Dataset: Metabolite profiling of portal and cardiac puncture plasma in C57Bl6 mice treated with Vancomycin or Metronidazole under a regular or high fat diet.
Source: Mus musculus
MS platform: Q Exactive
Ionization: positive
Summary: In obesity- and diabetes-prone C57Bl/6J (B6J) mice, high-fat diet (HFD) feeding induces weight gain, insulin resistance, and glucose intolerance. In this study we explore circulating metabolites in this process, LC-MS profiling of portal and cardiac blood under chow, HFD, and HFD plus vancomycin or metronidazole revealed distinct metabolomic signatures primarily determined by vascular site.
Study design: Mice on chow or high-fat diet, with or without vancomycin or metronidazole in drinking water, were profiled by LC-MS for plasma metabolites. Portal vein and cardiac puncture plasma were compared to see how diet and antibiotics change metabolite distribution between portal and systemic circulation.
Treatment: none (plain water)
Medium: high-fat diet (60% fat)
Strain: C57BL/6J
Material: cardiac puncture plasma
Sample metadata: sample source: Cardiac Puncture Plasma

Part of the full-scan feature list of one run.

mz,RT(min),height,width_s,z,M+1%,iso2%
704.490,5.33,2.1e5,6,2,95,-
595.919,5.33,1.9e5,8,-,-,-
74.096,5.33,2.4e6,9,-,-,-
80.020,5.33,8.9e5,1,-,-,-
233.061,5.33,7.5e5,7,-,-,-
675.470,5.33,2.5e5,7,2,76,-
114.091,5.33,2.2e5,63,-,-,-
211.042,5.34,2.7e5,11,-,-,-
522.594,5.35,2.4e5,4,1,31,14
566.396,5.36,2.6e5,8,1,32,-
74.096,5.36,2.4e6,2,-,-,-
80.024,5.36,2.3e6,1,-,-,-
80.020,5.36,8.3e5,2,-,-,-
566.898,5.37,1.8e5,7,-,-,-
80.020,5.38,7.6e5,2,-,-,-
190.049,5.38,3.7e5,3,1,14,-
74.096,5.39,2.3e6,1,-,-,-
144.981,5.39,7.1e5,45,-,-,-
196.153,5.39,2.9e5,24,-,-,-
527.400,5.39,2.6e5,3,2,56,-
646.450,5.39,3.1e5,7,1,35,-
284.097,5.39,2.4e5,5,-,-,-
306.078,5.40,3.9e5,5,1,13,-
244.060,5.40,1.6e5,6,-,-,-
696.643,5.40,1.6e5,3,1,53,9
337.271,5.41,2.6e5,3,-,-,-
220.062,5.41,2.1e5,6,1,17,-
152.056,5.41,1.8e5,5,-,-,-
668.613,5.42,2.3e5,4,1,49,-
646.952,5.42,2.3e5,7,-,-,-
296.043,5.42,2.2e5,19,-,-,-
726.504,5.42,1.7e5,7,-,-,-
201.983,5.43,1.5e6,5,1,4,9
617.429,5.43,2.3e5,8,-,-,-
81.025,5.43,2.2e5,3,-,-,-
203.034,5.44,2.9e5,4,1,6,-
183.112,5.45,3.7e5,5,1,11,-
260.051,5.45,1.6e5,5,-,-,-
205.067,5.46,1.4e6,4,-,-,-
155.053,5.46,8.9e5,3,1,4,-
181.052,5.46,5.7e5,5,-,-,-
248.062,5.46,5.0e5,3,1,13,-
312.128,5.46,2.5e5,3,-,-,-
708.141,5.46,1.0e6,4,1,35,19
697.483,5.46,2.0e5,9,1,50,-
204.085,5.47,8.1e5,14,1,10,-
222.096,5.47,6.9e5,13,-,-,-
226.109,5.47,2.2e5,5,-,-,-
133.071,5.47,1.9e5,4,-,-,-
451.154,5.47,1.6e5,3,-,-,-
141.003,5.48,1.6e5,6,-,-,-
798.533,5.48,2.0e5,3,1,41,-
774.535,5.49,1.4e6,3,1,51,-
226.081,5.49,1.4e6,4,1,11,-
140.106,5.49,2.3e5,15,1,8,-
290.083,5.49,1.7e5,5,1,19,-
215.092,5.49,1.8e6,75,-,-,-
86.282,5.49,2.0e5,3,-,-,-
772.519,5.49,1.9e5,3,1,60,-
80.024,5.50,1.4e6,2,-,-,-
112.050,5.50,2.5e5,5,-,-,-
168.122,5.50,1.8e5,68,-,-,-
588.409,5.50,1.7e5,7,2,77,-
136.061,5.50,8.1e5,1,-,-,-
151.096,5.50,7.7e5,71,1,8,-
762.535,5.51,2.1e5,3,1,55,-
668.463,5.51,1.9e5,7,2,78,-
80.024,5.52,1.3e6,14,-,-,-
325.355,5.52,2.0e5,3,-,-,-
83.168,5.52,2.1e5,3,-,-,-
158.026,5.53,1.2e6,76,-,-,-
171.112,5.53,2.7e5,5,1,16,-
214.084,5.53,2.6e5,1,-,-,-
549.413,5.53,2.4e5,3,1,40,-
792.546,5.54,1.8e6,3,1,47,17
790.531,5.54,1.4e6,3,1,56,-
214.080,5.54,1.9e5,6,-,-,-
505.024,5.54,1.6e5,6,-,-,-
724.521,5.54,2.6e6,3,1,47,-
344.225,5.54,2.1e6,6,1,15,3
327.199,5.54,2.8e5,6,1,17,-
360.336,5.55,1.1e6,4,1,28,31
387.355,5.56,2.2e5,3,-,-,-
788.514,5.56,1.7e5,4,1,67,-
137.058,5.56,1.6e5,4,-,-,-
388.391,5.57,4.6e5,3,-,-,-
137.064,5.57,4.5e5,4,-,-,-
385.086,5.57,1.5e6,4,1,17,8
782.598,5.57,1.3e6,5,1,52,-
428.246,5.57,3.2e5,9,1,25,-
84.944,5.57,2.2e5,2,-,-,-
85.393,5.57,1.9e5,3,-,-,-
267.153,5.58,3.7e5,7,1,13,-
186.075,5.58,2.5e5,13,-,-,-
780.581,5.59,1.0e6,9,1,47,-
762.499,5.59,2.2e5,3,1,50,-
214.084,5.59,2.2e5,3,-,-,-
728.552,5.59,8.1e5,4,1,43,-
719.496,5.59,1.6e5,7,-,-,-
738.500,5.60,1.9e5,3,1,52,-
